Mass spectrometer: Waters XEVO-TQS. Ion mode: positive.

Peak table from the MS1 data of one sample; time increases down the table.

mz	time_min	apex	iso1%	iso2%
798.063	8.74	1.0e7	-	-
798.191	8.74	9.7e6	-	-
797.871	8.74	9.1e6	-	-
622.810	8.74	8.3e6	-	-
489.605	8.74	7.9e6	-	-
622.938	8.74	7.9e6	-	-
621.594	8.74	6.6e6	-	-
490.757	8.74	6.5e6	-	-
496.198	8.74	6.2e6	-	-
652.190	8.74	5.7e6	-	-
652.062	8.74	5.6e6	-	-
489.797	8.79	1.5e7	-	-
577.684	8.79	1.3e7	-	-
489.733	8.79	1.3e7	-	-
709.798	8.79	1.2e7	-	-
753.706	8.79	8.0e6	-	-
562.513	8.79	6.7e6	-	-
798.831	8.79	6.5e6	-	-
496.390	8.79	6.4e6	-	-
628.443	8.79	6.2e6	-	-
564.434	8.79	5.9e6	-	-
402.611	8.79	5.5e6	-	-
490.501	8.84	1.3e7	-	-
149.612	8.84	1.3e7	-	-
445.821	8.84	1.2e7	-	-
401.907	8.84	1.1e7	-	-
578.708	8.84	8.7e6	-	-
358.185	8.84	7.9e6	-	-
606.232	8.84	6.7e6	-	-
534.989	8.84	6.7e6	-	-
584.597	8.84	6.5e6	-	-
606.104	8.84	6.2e6	-	-
666.464	8.90	1.2e7	-	-
540.430	8.90	8.4e6	-	-
606.296	8.90	8.3e6	-	-
666.848	8.90	6.6e6	-	-
755.435	8.90	5.1e6	-	-
446.397	8.95	1.3e7	-	-
445.885	8.95	1.2e7	-	-
402.035	8.95	1.1e7	-	-
665.696	8.95	1.1e7	-	-
584.149	8.95	7.8e6	-	-
445.629	8.95	7.5e6	-	-
535.245	8.95	6.5e6	-	-
607.896	8.95	6.2e6	-	-
540.366	9.00	8.7e6	-	-
534.733	9.00	8.6e6	-	-
667.040	9.00	7.6e6	-	-
623.323	9.00	6.4e6	-	-
446.333	9.05	1.3e7	-	-
797.935	9.05	1.0e7	-	-
540.110	9.05	7.1e6	-	-
445.693	9.16	9.2e6	-	-
686.563	9.27	1.3e7	-	-
686.499	9.27	1.3e7	-	-
686.883	9.27	1.3e7	-	-
686.627	9.27	1.2e7	-	-
686.819	9.27	1.2e7	-	-
687.075	9.27	1.1e7	-	-
687.011	9.27	1.1e7	-	-
686.755	9.27	9.8e6	-	-
686.691	9.32	1.4e7	-	-
686.435	9.32	1.3e7	-	-
761.387	9.37	1.4e7	-	-
761.451	9.37	1.3e7	-	-
516.746	9.37	1.3e7	-	-
798.831	9.37	1.1e7	-	-
761.835	9.37	1.1e7	-	-
798.383	9.37	1.1e7	-	-
799.023	9.37	1.1e7	-	-
798.575	9.37	1.0e7	-	-
798.639	9.42	1.1e7	-	-
798.703	9.42	1.1e7	-	-
798.959	9.42	1.1e7	-	-
798.895	9.42	1.0e7	-	-
798.447	9.42	1.0e7	-	-
516.810	9.42	9.7e6	-	-
798.511	9.42	9.3e6	-	-
834.994	9.48	1.3e7	-	-
835.186	9.48	1.2e7	-	-
542.670	9.48	1.2e7	-	-
834.546	9.53	1.5e7	-	-
834.610	9.53	1.5e7	-	-
542.350	9.53	1.4e7	-	-
834.866	9.53	1.4e7	-	-
542.414	9.53	1.4e7	-	-
542.094	9.53	1.2e7	-	-
834.802	9.53	1.2e7	-	-
835.058	9.53	1.2e7	-	-
542.478	9.53	1.2e7	-	-
542.606	9.53	1.1e7	-	-
542.030	9.53	1.0e7	-	-
541.966	9.53	9.4e6	-	-
388.656	9.53	8.8e6	-	-
542.158	9.58	1.3e7	-	-
542.542	9.58	1.2e7	-	-
571.155	9.63	1.4e7	-	-
571.603	9.63	1.3e7	-	-
571.731	9.63	1.3e7	-	-
571.091	9.69	1.5e7	-	-
571.539	9.69	1.4e7	-	-
571.667	9.69	1.2e7	-	-
571.795	9.69	9.5e6	-	-
570.963	9.74	1.3e7	-	-
842.355	9.79	1.4e7	-	-
571.475	9.79	1.3e7	-	-
842.035	9.79	1.3e7	-	-
841.971	9.79	1.2e7	-	-
842.163	9.79	1.2e7	-	-
842.611	9.79	1.2e7	-	-
842.419	9.79	1.1e7	-	-
842.483	9.85	1.3e7	-	-
842.099	9.85	1.3e7	-	-
842.547	9.85	1.3e7	-	-
842.675	9.85	9.3e6	-	-
754.154	9.90	1.1e7	-	-
754.282	9.90	9.9e6	-	-
754.218	9.90	9.2e6	-	-
754.026	10.00	1.0e7	-	-
750.954	10.00	9.8e6	-	-
754.346	10.00	9.6e6	-	-
782.509	10.06	1.4e7	-	-
782.637	10.06	1.3e7	-	-
768.428	10.06	1.3e7	-	-
750.890	10.06	1.1e7	-	-
768.364	10.06	1.0e7	-	-
782.253	10.11	1.4e7	-	-
782.125	10.11	1.2e7	-	-
782.061	10.11	1.1e7	-	-
686.883	10.11	9.5e6	-	-
782.189	10.16	1.4e7	-	-
782.381	10.16	1.4e7	-	-
796.015	10.16	1.4e7	-	-
810.032	10.16	1.3e7	-	-
782.317	10.16	1.3e7	-	-
782.573	10.16	1.2e7	-	-
686.627	10.16	1.2e7	-	-
686.819	10.16	1.1e7	-	-
796.783	10.21	1.4e7	-	-
796.079	10.21	1.3e7	-	-
796.911	10.21	1.1e7	-	-
796.975	10.21	1.1e7	-	-
686.755	10.21	9.6e6	-	-
797.231	10.21	9.6e6	-	-
797.295	10.21	9.5e6	-	-
810.224	10.27	1.5e7	-	-
810.544	10.27	1.4e7	-	-
810.352	10.27	1.4e7	-	-
810.800	10.27	1.1e7	-	-
795.951	10.27	1.1e7	-	-
810.160	10.32	1.4e7	-	-
810.608	10.32	1.3e7	-	-
810.928	10.32	1.1e7	-	-
824.433	10.32	1.1e7	-	-
824.241	10.32	1.1e7	-	-
810.864	10.32	1.0e7	-	-
621.914	10.32	9.1e6	-	-
810.416	10.37	1.4e7	-	-
810.096	10.37	1.2e7	-	-
824.305	10.37	1.1e7	-	-
536.845	10.37	1.1e7	-	-
536.973	10.43	1.2e7	-	-
578.196	10.43	1.1e7	-	-
824.561	10.43	1.1e7	-	-
824.497	10.43	1.0e7	-	-
709.862	10.43	1.0e7	-	-
578.388	10.43	9.2e6	-	-
537.229	10.48	1.1e7	-	-
537.101	10.58	1.1e7	-	-
536.781	10.58	1.1e7	-	-
612.505	10.58	1.0e7	-	-
760.427	10.58	9.3e6	-	-
490.117	10.64	1.1e7	-	-
537.421	10.64	9.2e6	-	-
612.441	10.69	1.1e7	-	-
710.310	10.69	9.6e6	-	-
535.437	10.69	9.0e6	-	-
686.947	10.74	1.1e7	-	-
533.837	10.74	1.0e7	-	-
622.042	10.74	9.8e6	-	-
666.144	10.74	9.2e6	-	-
612.313	10.79	1.2e7	-	-
535.501	10.90	1.4e7	-	-
536.525	10.90	1.0e7	-	-
577.876	10.90	9.7e6	-	-
490.437	10.90	8.9e6	-	-
710.374	10.90	8.4e6	-	-
535.565	10.95	1.4e7	-	-
686.563	10.95	1.2e7	-	-
687.011	10.95	8.9e6	-	-
430.201	10.95	8.8e6	-	-
831.730	11.06	1.1e7	-	-
534.413	11.06	1.0e7	-	-
536.397	11.16	1.2e7	-	-
401.779	11.16	1.0e7	-	-
537.165	11.27	1.1e7	-	-
536.653	11.27	9.0e6	-	-
832.370	11.32	1.0e7	-	-
686.691	11.37	9.2e6	-	-
832.114	11.43	1.1e7	-	-
